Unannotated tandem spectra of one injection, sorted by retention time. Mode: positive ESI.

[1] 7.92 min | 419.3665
strong (>30%): 417.2618 370.3133 357.2386
medium (5-30%): 147.1184 315.2266 255.2073 149.1355 175.1471 159.1195 215.1775 145.1020 365.3235 387.3379 122.0613 137.0615 187.1476 337.2039 173.1350 177.0926 161.1338 133.0994 199.1511 201.1605 316.2336 197.0813 135.1189 383.3293 189.1238 109.0982 388.3389 213.1570 351.1855 160.1213 185.1445 358.2471 157.1072

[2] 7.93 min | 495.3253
strong (>30%): 155.0119 98.9854
medium (5-30%): 184.0744 229.0459 173.0211
weak (<5%): 109.1010 95.0896 193.0835 331.0768 335.2531

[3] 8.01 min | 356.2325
strong (>30%): 135.0443
medium (5-30%): 131.0486 136.0469 161.0563 255.1424 103.0551 123.0427 91.0549 225.1193 207.1074 107.0895
weak (<5%): 143.0853 215.0624 133.1007 98.9826 117.0706 188.0834 155.0903

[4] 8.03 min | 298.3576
strong (>30%): 186.2219 158.1936
medium (5-30%): 187.2297 156.1780 136.1189 184.2066 160.1963 278.2560 210.2287 159.0475 231.0758

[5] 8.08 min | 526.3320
strong (>30%): 341.3043
medium (5-30%): 342.3068 155.0128 354.3010 173.0201 184.0753 267.2681
weak (<5%): 88.0384 507.2771 98.9845

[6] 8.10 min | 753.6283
strong (>30%): 359.2949
medium (5-30%): 360.2983 341.2841 195.1388 323.2745 163.1497 149.1337 249.1861 263.2025 177.1644 135.1175 209.1555 223.1691 181.1238 245.2273
weak (<5%): 191.1803 235.1696 342.2890 277.2169 189.1640 205.1582 217.1967 324.2777 237.1872 361.3004 205.1984

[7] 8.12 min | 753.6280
strong (>30%): 359.2943
medium (5-30%): 360.2981 341.2840 195.1393 323.2738 149.1335 163.1485 249.1859 263.2008 135.1177 209.1548 177.1648 181.1234 223.1698
weak (<5%): 342.2870 245.2272 191.1797 235.1707 203.1805 205.1595 189.1646 217.1960 277.2164 121.1020 324.2766 109.1022 361.3010 231.2114 205.1962

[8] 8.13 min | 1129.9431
strong (>30%): 359.2947
medium (5-30%): 360.2980 341.2843 323.2737
weak (<5%): 195.1394 342.2881 209.1545

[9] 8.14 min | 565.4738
strong (>30%): 359.2956
medium (5-30%): 360.2979 149.1337 195.1396 135.1171 341.2856 163.1485 323.2728 121.1027 249.1853 177.1657 263.2037 181.1226 209.1549 109.1013 175.1491 235.1693 203.1828 189.1653 177.1279 245.2257 324.2790 107.0863 223.1736 147.1195 237.1839 167.1067 277.2172 342.2859 217.1952 95.0870 191.1403
weak (<5%): 205.1598 151.1128 187.1469 303.2299

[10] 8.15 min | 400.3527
strong (>30%): 149.1332 135.1174 121.1025 323.2746 85.0291 359.2935 107.0858 109.1028 163.1488 147.1178 195.1393 161.1324 189.1636 149.0979 133.1017 95.0861 249.1855 341.2776 203.1806 213.1651
medium (5-30%): 123.1169 187.1508 241.1959 159.1186 227.1792 144.1045 229.1945 177.1640 105.0705 217.1971 93.0712 201.1642 177.1292 119.0867 173.1323 223.1699

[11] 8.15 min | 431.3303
strong (>30%): 299.2376 413.3032 370.3446 395.2932 187.1495 414.3338 151.0771 173.1344 147.1175 281.2283 273.2230
medium (5-30%): 133.1015 161.1340 159.1166 191.1088 185.1345 148.1140 368.3350 171.1181 192.1004 269.1923 145.1026 287.1998 396.2972 136.1116 300.2437 107.0874 201.1628 255.2123 157.1038 205.1597 134.0990 135.1165 371.3519 213.1642 211.1488

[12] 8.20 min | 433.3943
strong (>30%): 273.2232 255.2106 384.3258 401.3513 161.1335 147.1190
medium (5-30%): 159.1183 328.2651 402.3572 385.3319 299.2378 173.1328 395.2952 133.1024 179.0406 107.0852 256.2102 213.1629 121.1018 151.0759 274.2236 281.2283 415.3204 253.1930 84.0791 164.1077 150.0937 199.1535 165.0957 413.3030 171.1160 150.0628 289.2201 326.2658 131.0880 145.1004

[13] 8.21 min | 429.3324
strong (>30%): 161.1342 115.0348 151.0763 133.1005 411.2922 393.2787 289.2142 149.0999 109.1031 121.0626 147.1200
medium (5-30%): 107.0879 271.1944 159.1207 105.0707 171.1217 281.2271 225.1645 175.0017 253.1980 413.2841 163.1173 165.1312 179.1115 287.2050 215.1467 91.0591 136.0415 141.0709 187.1461 371.2056 160.1189 135.0777 297.2246 299.2415 395.2839

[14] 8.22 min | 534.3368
strong (>30%): 184.0730 104.1105
medium (5-30%): 516.3083 506.3025 371.2520 86.0826 517.2955 257.2002 359.2049 215.1384 327.0109 187.0734

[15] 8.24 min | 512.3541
strong (>30%): 494.3257 341.2834 236.0928 323.2738 177.1285 495.3299
medium (5-30%): 135.1175 149.1333 154.0520 163.1494 191.1441 189.1646 250.1081 147.1177 203.1801 136.0403 121.1017 218.0815 109.1019 318.1699 159.1183 161.1341 304.1551 342.2877 187.1488 175.1489 217.1943 177.1664 163.1141 330.1694 231.1766 227.1791 133.1018 290.1372 332.1852 213.1660

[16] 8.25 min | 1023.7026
strong (>30%): 494.3268 512.3364 495.3279
medium (5-30%): 513.3422 341.2847 323.2743 496.3335
weak (<5%): 342.2895 514.3451

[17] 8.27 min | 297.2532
strong (>30%): 147.1178 105.0704 119.0862 121.1019
medium (5-30%): 91.0545 95.0872 107.0876 135.1167 167.1424 165.1297 109.0999 145.1008 181.1597 163.1491 148.1180 133.1025 243.2164 93.0690 99.0811 159.1173 117.0718 163.1124 97.0647 123.0833 123.1164 139.1153 120.0876 131.0886 149.0982 127.0800 127.1143 153.1280 81.0707 158.1922 261.2210 279.2348

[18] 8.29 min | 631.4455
strong (>30%): 353.2008
medium (5-30%): 371.2107 354.2043 335.1902 271.1210 269.1079 253.1135
weak (<5%): 319.2258 372.2151

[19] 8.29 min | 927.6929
strong (>30%): 353.2007 631.4246
medium (5-30%): 632.4272 354.2038 335.1908 371.2118 271.1231
weak (<5%): 376.2141 633.4365 355.2045

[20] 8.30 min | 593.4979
strong (>30%): 279.2318
medium (5-30%): 123.1163 95.0864 137.1324 353.2060 149.1338 261.2245 133.1039 280.2341 177.1270 165.1270 161.1374 147.1195 295.1171 181.1625 297.2399 191.1389 243.2146 145.1007 99.0805 121.0992 79.0530 107.0865 195.1377 135.1171 91.0519 113.0957 125.0929 297.1253 109.1019 151.1515 117.0699 167.1552 163.1418 262.9889 120.0915

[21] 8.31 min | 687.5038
strong (>30%): 391.2457 319.2256
medium (5-30%): 392.2478 320.2286
weak (<5%): 331.2273 393.2579

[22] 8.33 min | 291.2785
strong (>30%): 149.1340 109.1012 107.0853 95.0869 123.1182 163.1476 121.1027 93.0709 147.1180 175.1485 133.1030 135.1161 161.1342 203.1815 91.0554 177.1681 137.1324 191.1809 189.1664 105.0702
medium (5-30%): 119.0827 273.2578 151.1514 217.1964 165.1611 136.1210 164.1533 79.0568 274.2673 219.2084 96.0905 205.1974 221.1941 159.1201 110.1047 150.1374

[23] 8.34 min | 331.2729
strong (>30%): 119.0868
medium (5-30%): 212.2380 91.0575 120.0857 105.0690
weak (<5%): 161.1405 173.1309 145.1007 117.0682 137.1402

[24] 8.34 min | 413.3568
strong (>30%): 151.0757 191.1071
medium (5-30%): 205.1243 179.1015 152.0814 84.0847
weak (<5%): 177.0930 181.0356 201.1673 119.0848 147.1082 213.1652 203.1066 107.0853 144.0812 251.0848 139.0054 151.0470 311.2474 101.9547 176.0832 211.0253 67.0361 109.1007 158.0104

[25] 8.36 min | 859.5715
strong (>30%): 247.2052 491.2291 393.2505 413.1801 451.0977 119.0470 353.1882 187.9763 166.9900 556.8214

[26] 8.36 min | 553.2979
strong (>30%): 509.2545 525.2913 551.3547 510.2542 481.2590 91.0559 149.0159 465.2398 215.0935 203.1959 268.9261

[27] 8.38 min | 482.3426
strong (>30%): 341.3061
medium (5-30%): 342.3080 310.3128 155.0105 187.1506 109.0978 173.0240 311.3112
weak (<5%): 98.9844 173.1362 247.1754 151.0791 343.3100 353.2075 121.1006 107.0827 144.0819 159.1176

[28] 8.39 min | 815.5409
strong (>30%): 391.2445 407.2120 347.1854 219.0178
medium (5-30%): 477.2369 365.2105 365.1666 363.1770 165.0863 189.0935 269.1335 362.2181 372.2319 622.0634 184.0696 331.1400 179.1303 353.2025 520.2714 251.1128

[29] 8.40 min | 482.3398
strong (>30%): 341.3060
medium (5-30%): 310.3096 342.3120 155.0132 98.9843 250.0732
weak (<5%): 311.3148 173.0228 216.0667

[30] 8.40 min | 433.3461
strong (>30%): 255.2116 273.2216
medium (5-30%): 256.2152 274.2262 161.1337 147.1168 415.3220 159.1167 173.1336
weak (<5%): 113.0605 145.1048 357.2780 121.1019 107.0878 227.1805 187.1469

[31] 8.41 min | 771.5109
strong (>30%): 397.2697 391.2473
medium (5-30%): 184.0751 167.0688 398.2778 175.0717 455.3095 394.2713 401.2320 177.0317 685.3740 623.4075 325.1996 401.1353 494.2912 219.0127 449.2622 677.4203 317.1656 450.2688 415.1932 221.0629 323.1523 353.2125

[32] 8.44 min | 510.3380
strong (>30%): 492.3119 236.0927 177.1309 339.2677 135.1192 154.0517 161.1311
medium (5-30%): 147.1163 494.3172 493.3147 229.1977 175.1482 201.1656 149.1357 159.1195 163.1488 231.1762 218.0805 105.0718 340.2857 215.1831 290.1400 297.2582 93.0697 203.1813 321.2603 189.1299 344.1841 243.1715 262.1123 245.1915 131.0856 187.1535 203.1431 449.2246 189.1641

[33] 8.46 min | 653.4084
strong (>30%): 595.3811 319.2304
medium (5-30%): 622.0281 361.2752 651.3822 567.2581 351.2556 121.1006 309.1951 93.0750 342.1896 371.2091 323.2303 184.0646 216.0839 191.1484

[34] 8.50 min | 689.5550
strong (>30%): 351.2514 361.2707
medium (5-30%): 352.2545 362.2725 359.2599
weak (<5%): 291.2311 184.0728 247.2114 103.0404

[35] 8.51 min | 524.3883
strong (>30%): 184.0744
medium (5-30%): 104.1079 185.0779
weak (<5%): 125.0011 506.3615 341.3066

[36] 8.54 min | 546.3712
strong (>30%): 487.2798 104.1080
medium (5-30%): 488.2821 146.9830 341.3060
weak (<5%): 342.3087 443.2505 184.0762

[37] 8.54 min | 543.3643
strong (>30%): 487.2793 104.1082
medium (5-30%): 341.3046 146.9835 506.3603 184.0741 216.9787 488.2791 240.1005 507.3613
weak (<5%): 506.2969 86.0978 443.2528 124.9991 477.2318 105.1120

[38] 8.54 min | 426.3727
strong (>30%): 85.0294 324.3263 144.1021
medium (5-30%): 265.2521 135.1165 269.1779 121.1022 367.2845 283.1871 227.1297 149.1343 95.0888 339.2150 151.1440 325.3346 97.0649 247.2421 297.2109 368.2854 105.0715 241.1443 149.0951 317.1822 311.2195
weak (<5%): 97.1056 93.0762 195.1715 111.0806 223.2059 129.0763 284.1929 335.2004 321.2078 107.0893 199.0892 146.1073

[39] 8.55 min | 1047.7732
strong (>30%): 524.3716
medium (5-30%): 525.3750 184.0740 104.1071 526.3763 506.3639

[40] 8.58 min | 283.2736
strong (>30%): 107.0863 135.1182 121.1016 93.0701 95.0857 149.1327 97.0657 109.1020 111.0826
medium (5-30%): 91.0553 163.1503 97.1017 177.1652 139.1135 125.0965 191.1816 111.1172 81.0710 153.1268 123.1171 247.2421 105.0697 136.1209 83.0861 79.0546 122.1071 167.1438 205.1933 181.1595 108.0917 77.0393 94.0734
weak (<5%): 223.2085 96.0909 110.1059 150.1374

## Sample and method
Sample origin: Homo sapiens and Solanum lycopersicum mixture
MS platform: maXis
Study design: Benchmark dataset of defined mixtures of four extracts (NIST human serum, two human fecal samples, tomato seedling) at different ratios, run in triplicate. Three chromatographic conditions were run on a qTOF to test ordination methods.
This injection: serum percent: 50; material: mixture of human serum (NIST SRM 1950), human fecal extracts and tomato seedling extract; extract: 70/30 methanol/water, SPE Oasis HLB
Dataset: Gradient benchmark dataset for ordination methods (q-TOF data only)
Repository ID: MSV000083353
